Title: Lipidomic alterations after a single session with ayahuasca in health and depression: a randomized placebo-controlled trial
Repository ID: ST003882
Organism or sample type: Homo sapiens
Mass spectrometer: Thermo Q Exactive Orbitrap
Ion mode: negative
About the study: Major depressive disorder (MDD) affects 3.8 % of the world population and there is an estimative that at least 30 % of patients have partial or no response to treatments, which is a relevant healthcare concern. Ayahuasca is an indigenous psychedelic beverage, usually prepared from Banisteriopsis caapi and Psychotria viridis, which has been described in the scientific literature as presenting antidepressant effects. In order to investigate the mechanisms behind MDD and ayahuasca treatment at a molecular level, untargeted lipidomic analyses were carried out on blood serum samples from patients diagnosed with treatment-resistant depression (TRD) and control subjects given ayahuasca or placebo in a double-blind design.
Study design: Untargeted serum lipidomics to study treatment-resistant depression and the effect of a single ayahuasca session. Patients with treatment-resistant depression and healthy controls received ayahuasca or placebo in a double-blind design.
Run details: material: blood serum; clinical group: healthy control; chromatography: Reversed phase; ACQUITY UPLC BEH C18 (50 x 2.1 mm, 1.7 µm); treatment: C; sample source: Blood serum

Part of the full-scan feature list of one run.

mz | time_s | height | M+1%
341.2335 | 524 | 1.9e5 | -
359.2081 | 524 | 1.8e5 | -
747.3308 | 524 | 1.6e5 | -
283.1915 | 524 | 1.5e5 | -
545.0147 | 524 | 1.4e5 | -
379.0547 | 524 | 1.3e5 | -
280.9744 | 524 | 1.3e5 | -
355.0105 | 524 | 3.7e5 | -
158.1266 | 524 | 2.9e5 | -
603.3065 | 524 | 2.2e5 | -
127.0400 | 524 | 1.9e5 | -
651.2473 | 524 | 1.9e5 | -
259.1190 | 524 | 1.8e5 | -
449.0990 | 524 | 1.7e5 | -
140.9721 | 524 | 1.7e5 | -
565.3585 | 524 | 1.5e5 | -
437.3995 | 524 | 1.4e5 | -
149.0094 | 524 | 1.1e5 | -
315.1453 | 525 | 2.1e5 | -
239.1290 | 525 | 2.1e5 | -
378.0589 | 525 | 2.1e5 | -
257.1032 | 525 | 2.0e5 | -
373.1865 | 526 | 2.2e5 | -
479.3058 | 526 | 2.0e5 | -
495.3178 | 526 | 1.8e5 | -
169.0169 | 526 | 1.7e5 | -
137.0275 | 527 | 4.0e5 | -
694.2481 | 527 | 3.2e5 | -
681.3025 | 527 | 3.1e5 | -
377.0036 | 527 | 2.1e5 | -
363.0428 | 527 | 2.0e5 | -
473.2823 | 527 | 2.0e5 | -
369.3014 | 527 | 1.8e5 | -
354.0141 | 527 | 1.8e5 | -
217.1081 | 527 | 1.5e5 | -
465.2632 | 527 | 4.8e5 | -
671.2966 | 527 | 3.3e5 | -
967.5528 | 527 | 3.1e5 | -
840.5769 | 527 | 3.1e5 | -
551.3435 | 527 | 2.6e5 | -
484.3131 | 527 | 2.5e5 | -
793.5673 | 527 | 2.1e5 | -
178.1238 | 527 | 2.0e5 | -
510.3538 | 527 | 2.0e5 | -
647.5119 | 527 | 1.9e5 | -
731.4768 | 527 | 1.8e5 | -
669.2578 | 527 | 1.6e5 | -
343.1757 | 527 | 1.6e5 | -
157.0505 | 527 | 1.5e5 | -
159.1025 | 527 | 1.4e5 | -
465.5737 | 528 | 4.8e5 | -
854.5928 | 528 | 4.0e5 | -
775.6139 | 528 | 3.8e5 | -
521.2775 | 528 | 3.6e5 | -
525.3298 | 528 | 2.8e5 | -
839.5736 | 528 | 2.1e5 | -
761.5818 | 528 | 2.0e5 | -
663.5288 | 528 | 2.0e5 | -
460.3306 | 528 | 1.9e5 | -
411.3484 | 528 | 1.9e5 | -
371.1707 | 528 | 1.9e5 | -
577.2335 | 528 | 1.6e5 | -
330.8928 | 528 | 1.5e5 | -
553.2430 | 529 | 3.0e5 | -
580.2615 | 529 | 2.9e5 | -
487.2898 | 529 | 2.7e5 | -
116.5793 | 529 | 1.9e5 | -
116.2039 | 529 | 1.8e5 | -
433.3167 | 529 | 1.3e5 | -
548.3143 | 530 | 2.8e5 | -
361.1869 | 530 | 2.5e5 | -
285.2709 | 530 | 2.5e5 | -
224.0233 | 530 | 2.2e5 | -
911.5658 | 530 | 1.8e5 | -
370.8692 | 530 | 1.6e5 | -
625.2866 | 530 | 1.4e5 | -
562.2898 | 530 | 1.2e5 | -
122.0329 | 530 | 1.1e5 | -
401.2186 | 530 | 2.4e5 | -
203.0296 | 530 | 1.8e5 | -
224.9929 | 530 | 1.7e5 | -
408.2864 | 530 | 1.6e5 | -
301.0111 | 530 | 1.6e5 | -
229.1443 | 530 | 1.5e5 | -
695.2468 | 530 | 1.3e5 | -
345.2281 | 530 | 9.3e4 | -
597.2179 | 531 | 2.4e5 | -
285.0262 | 531 | 2.1e5 | -
943.5533 | 531 | 1.6e5 | -
303.1451 | 531 | 1.2e5 | -
465.0331 | 532 | 4.1e5 | -
789.6131 | 532 | 2.1e5 | -
209.0044 | 532 | 1.7e5 | -
141.0244 | 532 | 1.7e5 | -
285.2072 | 532 | 1.6e5 | -
545.2285 | 532 | 1.3e5 | -
558.3022 | 532 | 1.0e5 | -
852.6122 | 532 | 3.4e5 | -
547.2956 | 532 | 3.4e5 | -
621.2620 | 532 | 2.0e5 | -
516.9348 | 532 | 1.5e5 | -
817.5793 | 533 | 3.0e5 | -
844.6047 | 533 | 3.0e5 | -
407.2932 | 533 | 2.9e5 | -
522.2385 | 533 | 2.2e5 | -
814.5606 | 533 | 2.2e5 | -
855.5929 | 533 | 2.0e5 | -
446.2607 | 533 | 2.0e5 | -
717.4620 | 533 | 1.9e5 | -
364.9856 | 533 | 1.7e5 | -
541.3462 | 533 | 1.7e5 | -
330.8927 | 533 | 1.7e5 | -
647.5115 | 533 | 1.5e5 | -
141.0613 | 534 | 1.8e5 | -
123.9020 | 534 | 1.7e5 | -
276.9429 | 534 | 1.4e5 | -
257.1397 | 535 | 1.9e5 | -
271.2283 | 535 | 1.9e5 | -
425.3645 | 535 | 1.5e5 | -
243.1603 | 535 | 1.5e5 | -
113.0609 | 535 | 1.3e5 | -
375.2032 | 535 | 1.2e5 | -
369.3012 | 535 | 1.6e5 | -
203.9827 | 535 | 1.4e5 | -
178.1239 | 535 | 1.1e5 | -
508.4805 | 536 | 2.1e5 | -
677.2908 | 536 | 1.5e5 | -
509.3156 | 536 | 1.4e5 | -
256.9461 | 536 | 1.3e5 | -
325.3113 | 537 | 3.6e5 | -
519.3493 | 537 | 3.4e5 | -
463.3283 | 537 | 2.3e5 | -
317.1604 | 537 | 2.2e5 | -
449.0988 | 537 | 1.9e5 | -
235.9536 | 537 | 1.7e5 | -
216.9890 | 537 | 1.6e5 | -
563.2346 | 537 | 1.4e5 | -
359.2079 | 537 | 1.3e5 | -
465.2630 | 538 | 4.9e5 | -
586.3339 | 538 | 2.2e5 | -
318.9952 | 538 | 1.9e5 | -
485.2138 | 538 | 1.8e5 | -
361.1870 | 538 | 1.4e5 | -
466.0465 | 538 | 1.3e5 | -
225.1134 | 538 | 1.3e5 | -
371.1699 | 538 | 1.2e5 | -
141.0112 | 538 | 2.7e5 | -
168.0302 | 538 | 1.7e5 | -
201.0767 | 538 | 1.4e5 | -
156.9441 | 538 | 1.4e5 | -
547.2616 | 539 | 4.4e5 | -
367.3583 | 539 | 2.7e5 | -
476.9855 | 539 | 1.9e5 | -
665.3169 | 539 | 1.8e5 | -
137.0246 | 539 | 1.6e5 | -
140.9731 | 539 | 1.5e5 | -
694.3031 | 539 | 1.4e5 | -
171.0664 | 539 | 1.4e5 | -
418.9137 | 539 | 1.2e5 | -
465.2344 | 540 | 2.3e5 | -
392.9051 | 540 | 1.5e5 | -
253.1447 | 540 | 1.1e5 | -
509.3589 | 540 | 4.8e5 | -
465.3614 | 540 | 3.1e5 | -
121.9441 | 540 | 2.6e5 | -
803.2625 | 540 | 2.2e5 | -
313.9312 | 540 | 1.9e5 | -
747.3301 | 540 | 1.7e5 | -
125.0971 | 540 | 1.5e5 | -
434.8606 | 540 | 1.4e5 | -
116.3283 | 541 | 2.5e5 | -
441.0191 | 541 | 1.9e5 | -
548.2970 | 541 | 1.6e5 | -
199.1340 | 541 | 1.6e5 | -
197.3093 | 541 | 1.1e5 | -
525.3095 | 542 | 3.1e5 | -
173.1183 | 542 | 1.6e5 | -
373.1864 | 542 | 1.6e5 | -
217.0902 | 542 | 1.2e5 | -
178.0955 | 542 | 1.2e5 | -
354.0139 | 543 | 1.6e5 | -
529.2689 | 543 | 1.4e5 | -
283.1918 | 543 | 1.1e5 | -
604.2528 | 543 | 4.4e5 | -
217.0134 | 543 | 4.0e5 | -
800.5814 | 543 | 3.4e5 | 61
297.2802 | 543 | 3.4e5 | -
793.5682 | 543 | 2.7e5 | -
353.3422 | 543 | 2.5e5 | -
203.0297 | 543 | 2.3e5 | -
731.4768 | 543 | 2.2e5 | -
517.2799 | 543 | 2.1e5 | -
466.0399 | 543 | 1.9e5 | -
227.1289 | 543 | 1.9e5 | -
541.3464 | 543 | 1.8e5 | -
408.2865 | 543 | 1.8e5 | -
717.4623 | 543 | 1.6e5 | -
558.3042 | 543 | 1.6e5 | -
371.1703 | 543 | 1.5e5 | -
495.3179 | 543 | 1.5e5 | -
